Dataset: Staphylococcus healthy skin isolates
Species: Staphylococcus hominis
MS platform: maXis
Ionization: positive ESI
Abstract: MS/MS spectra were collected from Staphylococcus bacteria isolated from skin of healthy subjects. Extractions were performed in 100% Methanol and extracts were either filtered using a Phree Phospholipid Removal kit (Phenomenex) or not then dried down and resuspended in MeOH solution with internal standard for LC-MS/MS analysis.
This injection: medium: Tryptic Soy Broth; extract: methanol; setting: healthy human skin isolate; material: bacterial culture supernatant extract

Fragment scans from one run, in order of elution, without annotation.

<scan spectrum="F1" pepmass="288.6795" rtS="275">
<mass_to_charge>287.0747 269.1911 268.0213 251.1526 224.1506 223.1514 221.0828 211.1561 205.1413 183.1133 172.1125 117.0739 116.0685 116.0340 110.0816</mass_to_charge>
<rel_int>20.09 7.84 13.72 54.39 5.39 16.17 18.14 21.08 22.06 34.81 10.78 26.95 100.00 30.88 35.79</rel_int>
</scan>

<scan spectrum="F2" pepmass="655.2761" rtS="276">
<mass_to_charge>655.2722 652.3984 652.3594 597.2657 596.2678 572.6003 523.2225 440.2498 409.1827 409.1500 406.1388 315.1476 245.1024 244.1298 238.1290 230.1133 229.1545 228.1341 225.0551 211.1324 209.0995 197.1304</mass_to_charge>
<rel_int>100.00 18.04 13.68 13.38 18.04 9.95 11.35 13.53 10.27 9.95 10.27 10.73 9.48 27.54 9.33 17.72 15.55 9.64 9.80 10.11 10.27 9.02</rel_int>
</scan>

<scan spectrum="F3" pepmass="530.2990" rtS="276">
<mass_to_charge>527.2461 502.1992 496.2130 433.2086 432.2016 351.2445 319.1458 284.0970 266.1226 257.1450 246.1168 241.1024 235.1141 230.1317 229.1560 222.8936 217.1362 216.1343 199.0922 191.1286 155.0823 116.0751</mass_to_charge>
<rel_int>7.65 12.18 10.96 7.48 9.56 8.35 7.31 10.78 9.22 8.00 9.05 7.48 10.26 7.65 100.00 8.35 7.65 7.48 9.05 8.52 13.05 8.70</rel_int>
</scan>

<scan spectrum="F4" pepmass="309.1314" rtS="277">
<mass_to_charge>309.1351 307.1795 289.1390 262.0437 261.1403 258.1370 237.0952 225.0705 198.9881 197.1545 191.1101 183.1487 183.0147 147.1130 104.0478</mass_to_charge>
<rel_int>100.00 13.81 17.99 10.88 17.15 13.81 12.98 15.89 13.39 17.99 14.65 19.25 23.85 24.68 26.78</rel_int>
</scan>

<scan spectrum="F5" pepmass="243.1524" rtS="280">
<mass_to_charge>243.1536 217.0808 217.0597 214.1139 196.1386 185.0623 124.1124 121.0764 118.0874</mass_to_charge>
<rel_int>100.00 11.08 16.63 29.08 11.91 4.16 10.80 11.08 29.91</rel_int>
</scan>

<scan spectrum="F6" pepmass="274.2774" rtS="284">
<mass_to_charge>274.2780 272.2548 256.2195 256.1940 234.1247 208.8864</mass_to_charge>
<rel_int>100.00 5.63 13.24 12.67 14.37 11.27</rel_int>
</scan>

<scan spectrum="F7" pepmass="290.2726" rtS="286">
<mass_to_charge>290.2694 273.1838 271.1743 261.0707 251.1528 251.1144 248.0659 243.2552 242.2460 228.2326 214.2202 197.1368 197.1129 159.1013 123.0398 118.0736 116.0710 107.0901</mass_to_charge>
<rel_int>100.00 10.88 7.68 5.33 13.00 8.74 6.61 8.74 18.33 6.82 5.12 9.81 11.51 9.81 7.46 14.07 25.59 14.50</rel_int>
</scan>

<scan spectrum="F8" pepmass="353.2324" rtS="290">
<mass_to_charge>351.2687 351.1844 331.0421 329.1189 327.0808 312.9933 309.0709 307.2412 304.1944 300.1388 294.0907 247.0852 235.0854 203.1465 194.9837 171.1021 139.8495 116.0678</mass_to_charge>
<rel_int>61.54 81.55 100.00 23.08 76.92 70.77 55.39 75.40 61.54 70.77 73.88 63.06 89.22 75.40 75.40 92.33 43.09 64.62</rel_int>
</scan>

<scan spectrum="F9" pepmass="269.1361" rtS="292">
<mass_to_charge>269.1371 253.0936 252.0360 111.1103</mass_to_charge>
<rel_int>100.00 8.44 3.59 11.72</rel_int>
</scan>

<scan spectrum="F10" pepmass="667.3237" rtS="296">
<mass_to_charge>543.1699 360.1843 351.1025 294.1136 293.1145 292.1081 291.9891 265.1169 264.1153 219.1124 213.0709 195.0498 185.0733</mass_to_charge>
<rel_int>2.13 3.22 2.43 4.62 17.19 100.00 2.06 19.45 61.13 3.36 6.85 5.12 3.96</rel_int>
</scan>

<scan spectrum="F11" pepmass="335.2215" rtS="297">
<mass_to_charge>335.2220 331.1079 317.0742 264.1092 244.1312 233.1516 211.0244 185.1655</mass_to_charge>
<rel_int>100.00 6.55 4.48 7.07 7.42 10.69 11.21 6.21</rel_int>
</scan>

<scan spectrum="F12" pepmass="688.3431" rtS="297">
<mass_to_charge>688.3344 603.2359 574.2860 573.2859 545.2792 461.1960 460.1976 395.2068 364.1494 363.1441 336.1574 335.1526 327.2099 326.2061 268.0760 250.0599 244.1390 229.1530 211.1439 184.1478 183.1486 116.0662</mass_to_charge>
<rel_int>24.33 5.10 23.80 42.07 5.93 5.63 17.03 5.93 10.64 45.92 24.87 67.29 20.23 100.00 64.55 26.00 5.47 7.53 46.53 8.90 36.65 10.72</rel_int>
</scan>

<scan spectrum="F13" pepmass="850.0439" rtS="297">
<mass_to_charge>850.0355 808.9864 808.0022 807.9045 807.8710 807.5736 675.9810 675.9397 603.9863 583.9761 563.9790 411.2078 386.9975 379.9626 327.1845 319.9329 239.9026 225.9402 215.9752 209.0449 201.1181 197.1300</mass_to_charge>
<rel_int>18.55 29.91 100.00 9.62 13.92 10.48 11.17 10.65 12.37 9.62 10.48 10.31 11.68 10.14 11.34 16.15 11.68 12.20 9.80 9.62 9.62 9.97</rel_int>
</scan>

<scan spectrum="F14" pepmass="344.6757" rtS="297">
<mass_to_charge>337.1412 336.1475 335.1486 329.0942 325.0101 301.1291 279.0791 274.1403 268.0712 267.0890 264.1070 251.0595 250.0650 240.0802 237.1244 229.1465 223.1492 211.1547 117.0783 116.0710 105.0358 86.0985</mass_to_charge>
<rel_int>10.54 8.28 72.46 6.93 8.44 6.48 6.32 8.28 40.82 8.73 9.94 11.75 25.76 7.08 7.38 7.08 8.73 6.63 6.63 100.00 8.58 8.28</rel_int>
</scan>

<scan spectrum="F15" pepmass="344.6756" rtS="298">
<mass_to_charge>337.1667 336.1587 335.1459 301.0965 271.1379 269.0694 268.0743 267.0848 251.1506 250.0680 244.9950 232.1040 231.1371 229.1542 217.1333 209.1064 197.1301 172.1151 117.0766 116.0723 105.0322 86.0995</mass_to_charge>
<rel_int>10.47 32.76 36.62 10.27 10.47 10.47 28.69 22.86 12.40 10.08 10.47 9.30 9.11 21.70 9.30 10.08 10.47 12.21 12.02 100.00 11.05 11.05</rel_int>
</scan>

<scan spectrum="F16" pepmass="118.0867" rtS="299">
<mass_to_charge>118.3535 118.1150 118.0878 118.0655</mass_to_charge>
<rel_int>3.78 3.55 100.00 28.61</rel_int>
</scan>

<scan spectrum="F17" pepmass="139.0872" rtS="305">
<mass_to_charge>139.0884 121.0728 120.0380 109.0804 98.9801 97.9787 91.0544</mass_to_charge>
<rel_int>100.00 14.22 6.26 4.08 5.31 5.31 5.50</rel_int>
</scan>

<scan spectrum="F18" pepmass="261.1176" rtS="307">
<mass_to_charge>261.1161 254.2038 251.1180 237.0928 219.1140 177.0974 143.0987</mass_to_charge>
<rel_int>100.00 11.70 13.29 9.58 9.31 10.37 10.91</rel_int>
</scan>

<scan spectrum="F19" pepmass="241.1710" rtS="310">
<mass_to_charge>241.1679 225.1186 223.1652 216.8776 215.0265 189.0141 109.0949</mass_to_charge>
<rel_int>100.00 6.63 4.27 4.42 2.21 3.39 6.04</rel_int>
</scan>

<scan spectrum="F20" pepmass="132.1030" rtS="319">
<mass_to_charge>132.1047 86.0945</mass_to_charge>
<rel_int>100.00 23.43</rel_int>
</scan>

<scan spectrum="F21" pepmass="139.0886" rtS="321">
<mass_to_charge>139.0885 121.0779 121.0536</mass_to_charge>
<rel_int>100.00 28.74 1.72</rel_int>
</scan>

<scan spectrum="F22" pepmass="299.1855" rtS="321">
<mass_to_charge>299.1836 281.9623 280.2284 265.0715 258.2502 257.2336 253.1668 243.8842 241.0739 239.2287 229.0012</mass_to_charge>
<rel_int>100.00 7.02 7.19 8.39 5.48 6.85 5.65 1.88 4.62 10.44 7.88</rel_int>
</scan>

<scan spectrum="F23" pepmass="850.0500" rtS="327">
<mass_to_charge>850.0479 809.0537 809.0037 808.0045 807.8925 807.7349 675.9745 635.9518 561.0505 543.9774 523.9360 492.9659 459.9941 451.9465 360.9214 359.9551 299.9245 273.0362 266.1601 245.9384 225.9303 205.0981</mass_to_charge>
<rel_int>21.68 7.95 12.83 100.00 6.59 6.02 14.18 8.06 8.06 6.70 6.70 5.68 5.79 9.88 5.56 9.19 7.72 6.59 5.56 7.95 9.31 7.49</rel_int>
</scan>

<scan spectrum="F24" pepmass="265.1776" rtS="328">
<mass_to_charge>265.1781 248.2524</mass_to_charge>
<rel_int>100.00 11.89</rel_int>
</scan>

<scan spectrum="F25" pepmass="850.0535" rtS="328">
<mass_to_charge>845.4452 808.9955 807.9906 807.9028 720.7484 693.9872 676.0189 675.9714 655.3823 563.9675 543.9598 523.9428 462.6899 452.9154 391.9396 319.9384 294.1632 294.0724 258.9666 227.9221 199.1452 147.1010</mass_to_charge>
<rel_int>6.05 16.13 100.00 13.35 6.30 6.93 6.80 11.58 5.67 8.44 11.33 5.92 5.42 6.17 9.07 8.06 5.42 8.94 5.42 5.79 5.79 6.05</rel_int>
</scan>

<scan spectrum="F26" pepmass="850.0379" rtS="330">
<mass_to_charge>850.0421 809.0157 808.9534 807.9987 807.4816 677.9935 675.9800 583.9853 543.9603 512.8836 481.9544 411.9293 380.3316 328.9756 320.9668 319.9332 299.9283 277.9627 245.9375 234.0977 185.9293 136.0114</mass_to_charge>
<rel_int>33.91 27.83 12.00 100.00 10.26 9.05 13.05 10.09 12.35 10.44 9.56 9.22 8.87 11.65 9.39 11.65 12.70 12.18 18.09 13.05 9.39 8.70</rel_int>
</scan>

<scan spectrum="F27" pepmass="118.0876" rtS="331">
<mass_to_charge>118.1251 118.0860 117.8788</mass_to_charge>
<rel_int>8.75 100.00 11.53</rel_int>
</scan>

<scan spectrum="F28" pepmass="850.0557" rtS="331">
<mass_to_charge>850.0560 808.9872 808.0052 695.9767 675.9910 660.2216 643.1948 597.0994 554.8531 543.9376 460.9928 434.9367 340.9532 299.9286 255.1356 252.0980 246.9166 233.0917 221.9474 203.0716 183.1557 175.9875</mass_to_charge>
<rel_int>48.71 18.48 100.00 8.64 15.20 7.77 7.60 8.64 7.60 10.19 8.64 7.60 11.40 10.02 10.19 8.81 7.43 11.74 8.29 7.25 9.84 15.20</rel_int>
</scan>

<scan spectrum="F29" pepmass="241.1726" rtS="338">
<mass_to_charge>241.1733 221.0446 212.1300 182.0529 142.9542 124.0835</mass_to_charge>
<rel_int>100.00 16.71 10.13 9.37 14.43 14.69</rel_int>
</scan>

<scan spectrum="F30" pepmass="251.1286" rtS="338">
<mass_to_charge>230.0069 228.9959 211.1519 208.8587 206.0561 180.0348 166.1339</mass_to_charge>
<rel_int>100.00 47.36 97.38 51.31 67.12 40.79 47.36</rel_int>
</scan>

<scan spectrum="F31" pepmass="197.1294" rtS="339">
<mass_to_charge>197.1311 190.9727 169.1255 168.0759 161.9272 113.0743 98.9842</mass_to_charge>
<rel_int>100.00 4.12 8.23 7.88 8.00 8.83 6.71</rel_int>
</scan>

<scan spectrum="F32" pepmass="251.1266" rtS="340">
<mass_to_charge>243.0273 229.0265 228.8702 194.0081</mass_to_charge>
<rel_int>72.60 100.00 22.58 87.12</rel_int>
</scan>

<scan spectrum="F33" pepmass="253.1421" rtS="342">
<mass_to_charge>253.1396 247.0099 235.2115 222.1123 221.1010 219.2110 219.1723 197.0808 195.1780 195.0386 185.1531 166.0563 165.0560 125.1007 99.9712</mass_to_charge>
<rel_int>100.00 5.67 4.53 14.61 4.41 8.69 4.53 17.38 4.16 6.68 7.31 6.80 20.78 5.16 6.55</rel_int>
</scan>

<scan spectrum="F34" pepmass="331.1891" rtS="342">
<mass_to_charge>331.1918 329.1457 276.1479 273.2664 223.1281 217.0488 199.0894 167.0142 142.9556</mass_to_charge>
<rel_int>100.00 7.93 20.35 5.17 9.31 16.55 13.10 12.41 24.13</rel_int>
</scan>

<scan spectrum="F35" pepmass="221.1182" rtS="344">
<mass_to_charge>221.1198 194.1250 193.1235 193.1008 175.1150 166.0567 165.0512 163.0816 137.9152</mass_to_charge>
<rel_int>100.00 5.75 8.28 7.01 5.17 5.98 17.47 9.77 4.71</rel_int>
</scan>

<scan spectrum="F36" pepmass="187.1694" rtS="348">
<mass_to_charge>187.1696 169.0837 158.1385 123.1232 117.0931 109.0847 87.0738</mass_to_charge>
<rel_int>100.00 25.00 23.84 21.15 49.22 18.08 28.08</rel_int>
</scan>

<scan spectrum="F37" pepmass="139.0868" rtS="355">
<mass_to_charge>139.0889 122.0839 109.0778 80.9507</mass_to_charge>
<rel_int>100.00 9.94 25.44 9.34</rel_int>
</scan>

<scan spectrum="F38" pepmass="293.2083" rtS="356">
<mass_to_charge>293.2069 291.2238 291.1911 241.1800 221.1089 187.1005 179.1109 162.9175 90.9803</mass_to_charge>
<rel_int>100.00 2.98 6.18 9.16 11.90 6.41 3.43 9.84 14.18</rel_int>
</scan>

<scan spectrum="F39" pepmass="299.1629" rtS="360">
<mass_to_charge>297.1153 275.2534 275.2256 257.2521 257.2282 250.0946 240.0931 239.2426 239.1564 195.1328 194.1635 163.0851 151.1042 111.0053 90.9742</mass_to_charge>
<rel_int>50.67 58.68 41.36 100.00 58.68 68.02 77.34 74.72 78.68 88.03 32.01 65.37 69.37 89.38 70.68</rel_int>
</scan>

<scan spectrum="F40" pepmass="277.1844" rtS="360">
<mass_to_charge>277.1805 221.1144 221.0827 218.1706 217.0994 193.1236 178.0901 175.1138 165.0598 162.0974 147.1260 137.0591 98.0572 82.9462</mass_to_charge>
<rel_int>78.76 100.00 23.25 15.99 12.21 10.47 10.47 19.48 13.09 11.05 14.25 9.59 17.44 9.59</rel_int>
</scan>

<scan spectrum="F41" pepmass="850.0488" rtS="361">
<mass_to_charge>850.0378 847.9725 809.0056 808.0085 807.8993 677.0131 675.9822 656.1823 655.9718 563.9522 551.1932 533.7256 472.9736 451.9455 431.9702 431.9296 402.9548 317.9305 247.9153 245.9356 192.9471 175.9872</mass_to_charge>
<rel_int>35.50 9.27 19.73 100.00 8.28 9.08 19.92 9.66 17.16 8.68 12.03 8.48 8.68 19.53 11.83 9.47 8.87 7.89 10.85 9.47 9.66 11.24</rel_int>
</scan>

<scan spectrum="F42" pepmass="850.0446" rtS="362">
<mass_to_charge>850.0398 847.9581 809.0071 808.0514 808.0018 675.9805 642.9513 563.9670 543.9634 432.9317 431.9662 379.0298 339.9252 338.9490 328.9761 319.9340 267.1056 254.9649 251.9679 247.0099 165.9454 157.0350</mass_to_charge>
<rel_int>51.86 12.79 14.97 31.03 100.00 24.51 12.15 19.52 12.79 10.85 10.19 11.07 12.15 9.98 12.37 10.63 10.85 8.89 9.98 9.98 13.45 8.68</rel_int>
</scan>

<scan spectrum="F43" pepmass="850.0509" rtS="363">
<mass_to_charge>809.0063 808.0075 791.0057 694.0092 675.9621 623.1414 563.9899 563.9575 451.9536 367.1656 345.9931 345.2539 329.9796 322.1602 320.9103 319.9167 313.1786 297.9233 245.9463 237.9526 236.9569 177.1214</mass_to_charge>
<rel_int>18.23 100.00 11.75 12.47 14.62 17.75 11.51 15.11 17.03 15.83 12.23 18.23 11.99 11.51 12.71 11.51 10.55 11.99 11.03 11.99 19.91 14.62</rel_int>
</scan>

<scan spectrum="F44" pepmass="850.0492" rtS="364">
<mass_to_charge>850.0453 809.6518 809.0148 808.0046 807.8952 807.3082 761.4642 675.9955 655.9703 626.8303 563.9619 534.2085 508.3390 503.9547 481.0202 439.1761 431.9070 391.9286 385.0144 309.1719 244.1281 234.9586</mass_to_charge>
<rel_int>80.52 12.15 26.83 100.00 24.85 10.74 14.97 20.06 12.71 23.17 20.06 14.69 12.43 14.69 11.58 10.45 28.25 11.02 14.69 14.40 12.99 15.26</rel_int>
</scan>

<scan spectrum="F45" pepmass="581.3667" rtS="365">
<mass_to_charge>581.3698 561.4036 509.2744 507.3050 493.1155 466.8505 450.9768 385.2250 331.1706 318.8710 306.1613 274.9160 270.8618 270.1039 245.1053 203.1295</mass_to_charge>
<rel_int>100.00 7.62 13.11 11.89 7.93 14.03 10.67 15.55 12.81 19.20 16.47 12.19 8.54 12.50 15.55 21.34</rel_int>
</scan>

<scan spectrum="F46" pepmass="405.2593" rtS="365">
<mass_to_charge>405.2584 384.0886 363.9654 359.2323 359.1432 335.8883 291.1057 243.1917 122.0982</mass_to_charge>
<rel_int>100.00 5.24 5.63 5.36 7.72 9.03 4.19 7.72 9.69</rel_int>
</scan>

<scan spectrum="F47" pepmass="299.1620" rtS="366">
<mass_to_charge>295.1972 281.2808 257.2530 239.0279 209.0930 196.1131 176.1509 151.9923 86.0848</mass_to_charge>
<rel_int>19.67 40.98 40.98 81.97 100.00 60.64 49.17 81.97 52.46</rel_int>
</scan>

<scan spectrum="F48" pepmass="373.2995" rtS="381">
<mass_to_charge>359.7808 356.2869 356.2545 355.9086 355.2879 355.2041 355.0681 307.0263 299.2644 299.0435 274.1378 263.2459 246.2325 245.2303 235.2332 232.0524 213.9644 155.1390 109.0971 95.0894</mass_to_charge>
<rel_int>3.00 19.29 4.12 4.31 100.00 11.43 5.43 6.56 28.27 7.49 4.50 9.55 11.99 11.24 6.56 10.68 10.30 7.12 10.11 11.05</rel_int>
</scan>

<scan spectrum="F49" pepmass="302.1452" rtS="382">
<mass_to_charge>300.1583 283.3091 283.2486 265.2568 248.1804 247.2274 247.1314 245.0831 173.0932 167.1524 163.1499 122.0974 121.0992 85.0897</mass_to_charge>
<rel_int>88.11 27.11 91.51 76.26 66.07 64.37 54.22 60.97 54.22 83.01 100.00 83.01 77.92 83.01</rel_int>
</scan>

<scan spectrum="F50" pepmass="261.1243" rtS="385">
<mass_to_charge>261.1239 239.0230 237.1244 202.0946 164.9318</mass_to_charge>
<rel_int>100.00 15.95 14.01 17.50 12.45</rel_int>
</scan>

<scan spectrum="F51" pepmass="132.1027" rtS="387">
<mass_to_charge>132.1037 129.0732 121.9666 113.9597 86.0952</mass_to_charge>
<rel_int>100.00 15.56 7.18 8.39 33.33</rel_int>
</scan>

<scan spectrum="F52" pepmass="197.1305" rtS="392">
<mass_to_charge>197.1299 192.9933 192.9653 181.2159 174.9782 169.1394 154.0761 141.1404 123.1152 98.0587</mass_to_charge>
<rel_int>100.00 6.26 5.58 5.47 5.81 5.92 5.69 5.35 3.87 7.18</rel_int>
</scan>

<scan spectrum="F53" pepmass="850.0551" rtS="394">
<mass_to_charge>809.9863 809.0390 808.9845 808.0076 737.2869 695.9754 693.9792 675.9827 616.3081 578.9649 543.9595 460.9993 411.9616 408.8347 328.9472 324.9885 321.2506 234.9731 229.9256 227.9198 175.9778 173.0738</mass_to_charge>
<rel_int>7.32 13.62 14.31 100.00 6.81 10.22 8.69 7.84 8.18 7.50 7.50 8.86 8.52 6.65 11.07 9.88 7.67 9.37 8.35 8.01 8.69 10.90</rel_int>
</scan>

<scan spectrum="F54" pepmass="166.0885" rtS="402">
<mass_to_charge>162.0083 143.9832 140.9763 120.0796</mass_to_charge>
<rel_int>24.06 23.58 13.21 100.00</rel_int>
</scan>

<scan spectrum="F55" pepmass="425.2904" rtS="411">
<mass_to_charge>425.2958 423.3098 400.2176 319.2003 308.7716 237.0733 141.1552</mass_to_charge>
<rel_int>100.00 17.82 13.83 6.12 3.46 10.11 6.12</rel_int>
</scan>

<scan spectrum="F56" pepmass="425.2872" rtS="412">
<mass_to_charge>425.2925 423.3919 423.3071 388.3135 379.2505 355.2061 348.9517 331.2086 329.1325 238.1208 215.1361 211.1837</mass_to_charge>
<rel_int>100.00 6.39 10.31 6.19 4.33 3.09 8.04 3.51 10.93 15.67 9.69 10.72</rel_int>
</scan>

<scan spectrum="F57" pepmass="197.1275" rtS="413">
<mass_to_charge>197.1310 80.9466</mass_to_charge>
<rel_int>100.00 3.79</rel_int>
</scan>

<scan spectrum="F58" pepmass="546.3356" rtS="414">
<mass_to_charge>489.3147 488.3393 488.3015 487.2964 432.2385 431.2268 431.1527 427.1362 416.2052 377.1862 376.1794 375.1726 320.1106 319.1112 319.0589 292.9243 287.1570 286.1526 264.0499 263.0440 237.0344 190.9677</mass_to_charge>
<rel_int>6.73 4.53 11.02 100.00 9.75 34.35 7.31 4.87 5.92 7.19 16.94 86.91 8.94 33.52 7.31 6.84 7.07 8.12 19.26 32.93 4.41 5.69</rel_int>
</scan>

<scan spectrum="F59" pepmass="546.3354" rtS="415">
<mass_to_charge>509.2511 505.3034 488.2988 487.2975 448.2537 437.0854 432.2422 432.1989 431.2332 376.1778 375.1719 375.1189 351.3515 321.1379 321.0959 320.1111 319.1158 318.9279 295.2700 264.0299 263.0413 121.0660</mass_to_charge>
<rel_int>3.69 3.69 17.92 100.00 5.23 4.63 10.29 3.95 36.79 15.19 67.48 6.35 4.54 3.43 4.46 10.55 17.75 5.15 5.32 5.83 21.44 3.00</rel_int>
</scan>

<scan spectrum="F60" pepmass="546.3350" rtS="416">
<mass_to_charge>509.2721 509.2466 491.3478 488.3071 488.2753 487.2945 483.3299 432.2312 432.2010 431.2301 431.1836 376.1782 376.0837 375.1741 368.9341 333.0935 319.1083 263.0473 262.9270 254.8323 119.0867 119.0654</mass_to_charge>
<rel_int>6.67 6.10 8.65 41.85 22.41 100.00 8.80 18.58 8.23 22.69 10.50 20.29 8.09 62.84 8.65 7.09 48.80 61.28 8.65 5.96 8.94 7.52</rel_int>
</scan>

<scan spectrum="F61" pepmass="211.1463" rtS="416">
<mass_to_charge>211.1446 183.1513 127.0877 111.1194 81.0702</mass_to_charge>
<rel_int>100.00 17.10 4.89 9.16 8.25</rel_int>
</scan>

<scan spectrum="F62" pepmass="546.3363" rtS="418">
<mass_to_charge>488.3060 487.2980 487.2107 467.9560 449.2723 432.2347 431.2411 394.1819 379.8910 376.1789 375.1739 337.2016 321.2529 320.1142 319.1152 275.1491 263.0455 249.9306 247.0840 227.0491 195.1604 142.9363</mass_to_charge>
<rel_int>27.76 100.00 8.90 17.27 14.92 12.04 18.59 8.37 10.99 40.06 59.96 14.14 15.71 18.32 12.56 12.56 27.22 11.52 9.69 13.88 11.25 8.64</rel_int>
</scan>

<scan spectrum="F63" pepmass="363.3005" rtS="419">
<mass_to_charge>363.2957 361.2303 358.8680 349.1946 347.2021 345.2841 345.2575 337.1796 321.2114 303.2839 227.1781 207.1117</mass_to_charge>
<rel_int>100.00 14.66 7.17 14.98 22.16 34.52 13.35 12.05 12.05 11.08 6.84 15.64</rel_int>
</scan>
